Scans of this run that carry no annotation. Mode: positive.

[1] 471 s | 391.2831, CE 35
280.0087[100]; 167.0583[41]; 383.7909[32]; 361.7647[29]; 192.9876[19]; 349.0269[19]; 261.1840[11]; 149.1380[6]

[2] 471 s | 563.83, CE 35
500.0890[100]; 474.8949[49]

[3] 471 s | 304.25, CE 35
286.9274[100]; 262.8241[88]; 280.8830[32]; 263.7790[21]; 258.8169[17]; 198.9402[11]; 257.9550[11]; 286.0049[10]; 283.6871[6]; 245.1107[6]; 281.8282[6]; 218.7475[6]; 178.1283[5]; 195.9106[3]; 276.0259[3]; 213.1396[3]

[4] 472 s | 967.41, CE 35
798.1133[100]

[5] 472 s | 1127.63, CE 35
455.8378[100]

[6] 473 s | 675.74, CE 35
634.8314[100]

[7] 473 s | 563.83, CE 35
535.0938[100]; 465.2477[98]; 516.7583[46]; 462.3350[45]; 553.6895[27]; 206.9139[25]; 492.2563[23]; 502.3138[18]; 205.7849[13]; 503.3439[11]

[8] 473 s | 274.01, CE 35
227.8056[100]; 255.9360[41]; 255.2393[28]; 233.1861[28]; 263.2614[19]; 156.1331[18]; 230.0601[7]

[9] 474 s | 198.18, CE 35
156.8837[100]; 96.9294[97]; 82.9210[72]; 111.0337[63]; 106.9995[62]; 180.1423[53]; 120.9194[48]; 128.0757[31]; 94.9370[23]; 125.0058[21]; 99.9466[19]; 140.1812[16]; 189.0345[15]; 180.9299[15]; 142.0365[14]; 66.9629[13]; 81.0146[12]; 92.9343[12]; 114.0758[11]; 69.0169[10]; 110.0950[10]; 90.9812[9]; 168.0266[9]; 138.0538[8]; 71.9637[8]; 135.1102[7]; 71.0621[6]; 86.0161[5]; 78.9570[5]; 162.9140[4]; 169.8589[4]

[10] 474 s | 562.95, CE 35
449.9567[100]; 545.6487[67]; 521.8202[22]

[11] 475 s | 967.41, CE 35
886.7513[100]

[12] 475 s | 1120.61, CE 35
853.6649[100]; 847.2947[66]; 989.9897[56]; 461.2351[42]

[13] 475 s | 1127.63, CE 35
1109.2332[100]

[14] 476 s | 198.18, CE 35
156.9538[100]; 97.0161[67]; 180.0506[62]; 121.0975[47]; 82.9330[37]; 114.0491[27]; 94.8604[26]; 111.0884[20]; 92.9086[19]; 100.0091[18]; 139.1223[14]; 80.9747[14]; 128.1350[13]; 163.0340[11]; 68.9272[9]; 125.0950[8]; 142.0008[6]; 86.0219[5]; 135.0732[5]; 184.0596[5]; 154.9948[4]; 78.9103[4]; 123.1139[3]; 181.2133[3]

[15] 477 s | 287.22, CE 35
269.1317[100]; 199.0118[58]; 245.9977[55]; 187.0366[24]; 223.0004[23]; 224.9527[17]; 160.9682[16]; 174.9913[16]; 231.1472[15]; 251.0394[12]; 246.7969[9]; 266.9510[8]; 189.2444[7]; 275.9930[5]; 114.0686[5]; 127.0489[5]; 229.2195[5]; 147.0290[4]; 157.9226[4]; 94.9324[4]; 153.1404[3]; 240.0948[3]

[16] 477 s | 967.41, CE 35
937.2134[100]

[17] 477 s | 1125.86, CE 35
757.9097[100]; 722.7716[79]; 300.9285[22]

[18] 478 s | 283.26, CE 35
265.2875[100]; 241.8057[51]; 247.1900[26]; 213.0713[8]; 237.2912[7]; 154.9500[6]; 95.0593[6]; 185.2307[5]; 239.1148[4]; 267.0532[4]; 97.0027[4]; 204.9449[4]; 121.0150[3]

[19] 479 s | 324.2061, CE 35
268.2209[100]

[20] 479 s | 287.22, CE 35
269.1321[100]; 198.9277[16]; 175.0828[16]; 251.7251[14]; 254.7838[9]; 270.0749[9]; 179.2174[9]; 124.9629[8]; 281.0868[7]; 227.2808[7]; 213.2685[7]; 145.1577[5]; 199.9044[4]; 246.9477[4]

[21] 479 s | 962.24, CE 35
916.0882[100]; 941.6299[58]

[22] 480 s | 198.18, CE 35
156.9503[100]; 180.0525[40]; 97.0060[39]; 82.8925[36]; 99.9395[25]; 107.0323[24]; 95.0080[22]; 120.9924[22]; 127.9998[22]; 163.1570[22]; 92.9325[21]; 81.0337[18]; 113.9373[14]; 139.0510[12]; 111.0431[11]; 124.9925[10]; 109.0594[10]; 124.0541[7]; 78.9479[7]; 71.8904[6]; 137.0200[5]; 142.1551[5]; 96.0730[5]; 122.8925[4]; 135.0770[4]; 71.0543[3]

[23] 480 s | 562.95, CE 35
509.2404[100]; 532.5818[85]; 332.3282[41]; 471.0096[22]; 516.0718[13]

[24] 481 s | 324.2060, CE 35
268.2078[100]

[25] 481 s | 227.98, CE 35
186.8918[100]; 210.0999[3]

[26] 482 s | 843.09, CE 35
726.7825[100]; 256.2155[79]

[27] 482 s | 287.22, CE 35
198.9482[100]; 268.8766[73]; 251.2735[49]; 241.1325[45]; 197.0201[44]; 175.0274[37]; 269.7559[35]; 193.1217[27]; 216.9519[24]; 191.2268[21]; 245.7722[15]; 203.1313[11]; 228.9223[5]

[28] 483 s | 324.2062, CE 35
268.1598[100]

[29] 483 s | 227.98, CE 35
186.9194[100]

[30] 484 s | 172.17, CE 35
130.9271[100]; 129.9437[4]; 154.0271[3]; 112.0925[3]

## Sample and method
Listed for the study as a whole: food metagenome, blank sample
MS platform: LTQ-FT (Thermo Fisher Scientific)
This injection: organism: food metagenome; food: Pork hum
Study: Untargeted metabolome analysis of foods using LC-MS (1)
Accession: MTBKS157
